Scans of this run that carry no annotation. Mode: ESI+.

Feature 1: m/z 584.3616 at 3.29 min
#	m/e	Relative intensity
1	575.841	100.0
2	584.357	89.0
3	578.820	71.3
4	578.321	67.3
5	576.344	53.4
6	393.211	43.7
7	576.849	29.0
8	261.131	21.7
9	305.155	21.4
10	567.329	20.6
11	340.208	19.8
12	503.238	16.1
13	579.322	16.1
14	133.083	15.6
15	481.259	13.4
16	155.069	12.6
17	564.278	12.6
18	567.843	12.1

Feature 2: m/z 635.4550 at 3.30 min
#	m/e	Relative intensity
1	633.836	100.0
2	633.334	53.2
3	318.227	22.9
4	300.215	19.8
5	580.070	9.9
6	250.136	9.6
7	404.193	9.6
8	449.281	9.6
9	469.116	9.6
10	631.293	9.6
11	181.060	9.2
12	396.176	9.2
13	585.566	8.9
14	159.089	8.5
15	399.240	8.5
16	632.796	8.5
17	632.953	8.2
18	192.070	7.8

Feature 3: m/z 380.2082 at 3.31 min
#	m/e	Relative intensity
1	251.198	100.0
2	364.246	94.1
3	262.148	72.0
4	314.085	58.0
5	193.055	54.0
6	284.121	54.0
7	308.175	50.0
8	342.221	50.0
9	129.066	48.0
10	252.206	48.0
11	263.165	48.0
12	231.175	46.0
13	308.226	46.0
14	339.277	46.0
15	154.020	44.0
16	175.027	44.0
17	233.185	44.0
18	325.207	42.0

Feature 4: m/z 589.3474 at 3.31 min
#	m/e	Relative intensity
1	589.340	100.0
2	587.332	27.2
3	586.832	15.2
4	578.319	12.1
5	133.085	11.6
6	587.831	11.5
7	578.817	9.6
8	579.321	7.9
9	177.110	6.2
10	567.334	6.0
11	349.181	5.4
12	481.266	5.0
13	305.155	4.6
14	393.210	4.5
15	294.163	4.2
16	586.298	4.2
17	415.249	3.9
18	437.239	3.9

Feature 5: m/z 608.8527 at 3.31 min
#	m/e	Relative intensity
1	608.846	100.0
2	600.331	42.0
3	606.871	32.0
4	600.837	31.7
5	598.357	28.0
6	597.857	26.6
7	606.371	22.8
8	133.085	22.6
9	601.336	10.7
10	598.855	10.0
11	393.213	8.9
12	177.110	8.8
13	437.235	7.2
14	589.344	7.2
15	239.151	6.6
16	261.133	6.6
17	331.172	5.8
18	287.149	5.6

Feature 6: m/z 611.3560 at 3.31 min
#	m/e	Relative intensity
1	608.846	100.0
2	609.348	75.4
3	600.335	52.2
4	609.846	31.5
5	600.835	30.3
6	608.313	23.5
7	601.337	20.7
8	217.104	13.6
9	393.210	11.3
10	437.234	11.2
11	133.084	9.2
12	349.179	8.5
13	305.160	8.0
14	173.075	6.8
15	481.263	6.6
16	243.121	5.2
17	338.192	4.9
18	287.145	4.6

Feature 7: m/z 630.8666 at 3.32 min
#	m/e	Relative intensity
1	630.859	100.0
2	628.384	46.8
3	619.867	36.0
4	628.882	28.1
5	622.345	23.3
6	384.235	21.5
7	133.083	18.8
8	349.180	14.9
9	620.369	14.5
10	437.237	12.4
11	481.257	10.2
12	177.112	10.0
13	385.238	10.0
14	526.306	10.0
15	318.216	9.7
16	217.108	9.1
17	261.132	9.1
18	623.844	9.1

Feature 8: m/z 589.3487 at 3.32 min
#	m/e	Relative intensity
1	589.341	100.0
2	133.086	7.7
3	587.329	6.8
4	177.110	6.3
5	586.831	6.2
6	587.836	5.6
7	578.320	5.0
8	400.188	3.7
9	416.170	3.3
10	382.216	3.2
11	578.817	3.2
12	327.201	3.2
13	567.830	3.0
14	239.147	2.7
15	567.327	2.7
16	265.163	2.6
17	283.170	2.5
18	195.121	2.5

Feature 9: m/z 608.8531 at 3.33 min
#	m/e	Relative intensity
1	608.849	100.0
2	600.333	40.6
3	606.870	34.3
4	606.368	28.9
5	597.859	25.2
6	600.836	20.3
7	598.857	16.7
8	598.356	16.1
9	133.086	13.5
10	305.157	12.0
11	437.237	11.3
12	261.128	9.4
13	601.339	9.3
14	393.208	8.7
15	481.259	8.4
16	349.182	8.1
17	589.344	7.4
18	177.111	6.6

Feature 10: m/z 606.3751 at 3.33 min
#	m/e	Relative intensity
1	606.372	100.0
2	600.334	66.4
3	597.854	62.0
4	598.357	44.9
5	600.834	33.9
6	133.085	21.6
7	437.237	15.9
8	305.159	12.9
9	349.183	12.0
10	393.208	11.5
11	589.343	11.5
12	331.176	11.1
13	481.260	9.5
14	598.860	9.5
15	601.340	9.4
16	438.239	8.5
17	525.283	8.2
18	111.041	7.8

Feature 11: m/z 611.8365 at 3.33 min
#	m/e	Relative intensity
1	611.832	100.0
2	609.348	56.7
3	600.333	49.2
4	608.845	48.8
5	600.838	33.2
6	609.854	28.6
7	608.314	13.3
8	349.184	12.6
9	601.336	12.3
10	393.212	11.1
11	525.288	10.3
12	133.087	9.8
13	481.260	9.8
14	283.175	8.1
15	482.264	7.8
16	243.118	6.1
17	601.837	6.0
18	261.134	5.9

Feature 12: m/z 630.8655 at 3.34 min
#	m/e	Relative intensity
1	630.860	100.0
2	628.382	45.8
3	628.884	34.7
4	622.346	32.7
5	619.868	23.1
6	622.848	22.4
7	620.369	17.8
8	133.084	16.5
9	611.355	8.6
10	393.209	8.6
11	620.874	7.9
12	623.345	7.1
13	177.107	6.8
14	481.261	5.8
15	305.156	5.6
16	349.184	5.2
17	437.236	4.8
18	239.147	4.3

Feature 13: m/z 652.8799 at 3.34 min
#	m/e	Relative intensity
1	652.872	100.0
2	650.395	41.6
3	650.894	34.0
4	338.192	19.9
5	336.175	18.6
6	644.361	16.5
7	641.880	12.4
8	644.863	11.8
9	642.380	9.2
10	133.086	8.7
11	642.886	8.6
12	645.364	7.6
13	339.194	7.5
14	337.179	6.8
15	305.159	6.4
16	525.282	6.4
17	239.143	6.3
18	437.234	6.0

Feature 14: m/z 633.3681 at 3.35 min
#	m/e	Relative intensity
1	630.858	100.0
2	631.359	96.1
3	631.859	49.9
4	622.348	46.5
5	622.849	37.1
6	630.329	25.3
7	623.349	20.8
8	437.235	13.6
9	133.086	12.6
10	481.261	11.9
11	261.127	9.2
12	393.211	8.8
13	623.855	8.7
14	349.180	8.2
15	525.278	8.0
16	305.155	7.1
17	609.309	6.7
18	394.213	6.0

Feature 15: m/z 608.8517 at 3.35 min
#	m/e	Relative intensity
1	608.846	100.0
2	600.331	37.5
3	133.085	35.5
4	606.866	29.2
5	606.366	24.6
6	597.853	21.3
7	600.830	16.6
8	589.351	15.9
9	338.190	14.0
10	598.354	12.8
11	177.111	12.5
12	481.255	12.1
13	195.121	11.6
14	351.179	10.6
15	589.847	10.6
16	111.044	9.9
17	239.148	9.2
18	567.333	9.0

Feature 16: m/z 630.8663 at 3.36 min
#	m/e	Relative intensity
1	630.859	100.0
2	628.382	47.5
3	622.346	34.1
4	628.883	33.5
5	619.872	28.5
6	622.851	18.3
7	620.369	17.5
8	133.085	15.9
9	393.210	11.5
10	620.874	9.2
11	349.185	9.1
12	261.130	8.9
13	437.236	8.9
14	611.357	6.9
15	217.102	6.7
16	305.156	6.5
17	623.349	6.3
18	481.259	5.4

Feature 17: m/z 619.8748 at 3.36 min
#	m/e	Relative intensity
1	619.869	100.0
2	611.360	23.6
3	133.085	11.5
4	611.853	10.7
5	177.113	9.0
6	569.322	6.3
7	155.072	6.1
8	481.269	6.1
9	349.184	5.2
10	612.849	5.2
11	612.371	4.9
12	437.231	4.8
13	338.114	4.3
14	393.205	4.1
15	305.155	3.9
16	217.110	3.8
17	129.053	3.5
18	394.214	3.5

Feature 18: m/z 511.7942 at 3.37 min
#	m/e	Relative intensity
1	511.791	100.0
2	500.799	59.9
3	509.816	38.7
4	509.309	35.8
5	503.279	27.2
6	503.780	21.5
7	287.147	15.1
8	501.297	12.9
9	133.085	12.2
10	323.652	11.5
11	209.153	11.1
12	337.098	10.8
13	448.535	10.8
14	334.166	9.3
15	305.141	9.0
16	337.701	9.0
17	398.172	8.6
18	100.050	8.2

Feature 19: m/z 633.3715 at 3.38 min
#	m/e	Relative intensity
1	633.364	100.0
2	630.860	28.7
3	631.362	23.6
4	133.085	17.9
5	177.110	11.6
6	631.865	11.5
7	622.349	9.4
8	622.848	7.8
9	623.346	6.5
10	195.123	6.2
11	525.292	5.5
12	481.264	4.5
13	589.849	3.9
14	305.156	3.8
15	199.097	3.7
16	349.181	3.7
17	630.331	3.6
18	437.230	3.5

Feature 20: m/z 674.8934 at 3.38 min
#	m/e	Relative intensity
1	672.407	100.0
2	672.907	63.9
3	663.894	57.3
4	133.087	34.9
5	664.398	31.9
6	666.372	22.2
7	305.157	20.5
8	664.900	20.2
9	393.220	19.2
10	481.254	16.9
11	365.135	15.0
12	525.289	14.7
13	666.874	14.7
14	349.182	14.3
15	634.347	14.3
16	155.073	13.4
17	665.393	12.7
18	667.368	12.7

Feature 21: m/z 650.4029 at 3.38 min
#	m/e	Relative intensity
1	650.396	100.0
2	641.882	39.6
3	338.191	23.2
4	644.360	22.2
5	642.384	22.1
6	644.863	20.1
7	336.180	14.1
8	133.085	13.3
9	437.231	9.4
10	645.359	9.3
11	642.886	8.2
12	481.265	6.9
13	633.864	6.0
14	134.088	5.5
15	305.159	5.1
16	393.207	5.1
17	337.106	5.0
18	630.327	4.8

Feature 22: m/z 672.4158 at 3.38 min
#	m/e	Relative intensity
1	672.406	100.0
2	666.367	50.9
3	133.087	43.1
4	324.221	27.1
5	481.257	22.9
6	664.405	20.6
7	283.163	20.2
8	324.168	17.4
9	195.123	16.5
10	339.183	16.1
11	349.177	16.1
12	525.287	15.6
13	383.225	15.1
14	665.442	15.1
15	354.149	14.7
16	177.111	14.2
17	240.147	14.2
18	482.272	14.2

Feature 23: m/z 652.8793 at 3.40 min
#	m/e	Relative intensity
1	652.871	100.0
2	650.394	48.9
3	641.882	24.8
4	650.897	24.2
5	644.359	18.0
6	133.085	16.8
7	338.193	15.2
8	644.866	12.8
9	481.258	10.5
10	642.388	10.5
11	642.885	9.4
12	393.206	9.4
13	177.110	8.9
14	633.365	6.7
15	437.236	6.6
16	305.156	6.4
17	339.194	6.4
18	525.287	6.4

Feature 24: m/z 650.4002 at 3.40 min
#	m/e	Relative intensity
1	650.396	100.0
2	641.877	45.8
3	644.363	34.8
4	642.385	27.4
5	644.858	27.3
6	133.083	18.0
7	338.191	16.7
8	437.236	14.4
9	305.153	13.4
10	633.367	12.0
11	525.285	11.8
12	393.207	11.5
13	438.248	10.4
14	349.183	10.1
15	481.260	10.0
16	645.355	9.7
17	217.103	8.7
18	336.179	8.5

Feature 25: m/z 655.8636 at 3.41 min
#	m/e	Relative intensity
1	655.862	100.0
2	652.869	96.1
3	653.374	47.5
4	653.873	33.7
5	644.360	26.1
6	133.083	18.3
7	652.345	16.4
8	481.259	13.5
9	644.859	12.5
10	338.190	10.5
11	437.233	9.6
12	393.208	9.0
13	645.359	8.0
14	652.401	7.0
15	177.113	6.7
16	287.150	6.3
17	349.182	6.3
18	331.171	5.6

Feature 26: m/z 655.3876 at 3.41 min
#	m/e	Relative intensity
1	655.378	100.0
2	652.872	29.7
3	653.374	26.5
4	644.358	12.8
5	133.085	12.3
6	653.875	11.3
7	652.338	6.7
8	644.861	6.1
9	327.198	5.8
10	177.111	4.7
11	633.358	4.3
12	437.233	4.2
13	393.209	3.5
14	611.357	3.3
15	305.152	3.1
16	155.069	3.0
17	283.173	2.8
18	221.137	2.6

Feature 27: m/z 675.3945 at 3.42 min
#	m/e	Relative intensity
1	675.387	100.0
2	672.407	67.2
3	672.910	34.7
4	673.412	21.6
5	666.372	21.0
6	663.892	20.8
7	664.399	17.6
8	666.873	14.5
9	133.085	13.3
10	667.372	10.8
11	393.208	9.7
12	664.899	8.7
13	305.152	8.4
14	340.208	7.3
15	525.288	6.9
16	437.235	6.3
17	349.182	5.5
18	481.263	5.3

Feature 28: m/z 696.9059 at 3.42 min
#	m/e	Relative intensity
1	696.896	100.0
2	694.422	58.1
3	340.210	38.4
4	380.203	34.3
5	694.927	32.3
6	382.220	21.0
7	133.085	20.7
8	688.393	19.6
9	685.908	16.5
10	338.192	14.6
11	381.203	13.9
12	349.183	13.7
13	686.401	13.3
14	341.212	12.9
15	437.233	12.6
16	525.287	11.4
17	383.217	11.1
18	364.211	10.3

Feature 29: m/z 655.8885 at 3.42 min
#	m/e	Relative intensity
1	655.883	100.0
2	653.372	17.9
3	652.868	14.3
4	133.085	12.4
5	177.112	7.7
6	653.876	6.7
7	239.149	4.9
8	644.358	4.8
9	652.342	4.3
10	283.171	3.8
11	644.862	3.5
12	221.137	3.4
13	558.808	3.4
14	338.189	3.3
15	349.182	3.2
16	380.200	2.9
17	393.209	2.8
18	481.268	2.8

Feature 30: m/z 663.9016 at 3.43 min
#	m/e	Relative intensity
1	663.896	100.0
2	655.382	13.3
3	133.084	13.0
4	655.884	11.5
5	481.262	7.7
6	177.112	6.6
7	243.124	6.2
8	393.212	6.1
9	437.236	5.5
10	261.134	5.1
11	134.084	4.8
12	230.136	4.8
13	113.059	4.6
14	117.091	4.6
15	221.136	4.4
16	307.208	4.4
17	525.288	4.3
18	89.058	4.2

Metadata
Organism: Homo sapiens
Mass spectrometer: maXis
This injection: material: skin swab
Dataset: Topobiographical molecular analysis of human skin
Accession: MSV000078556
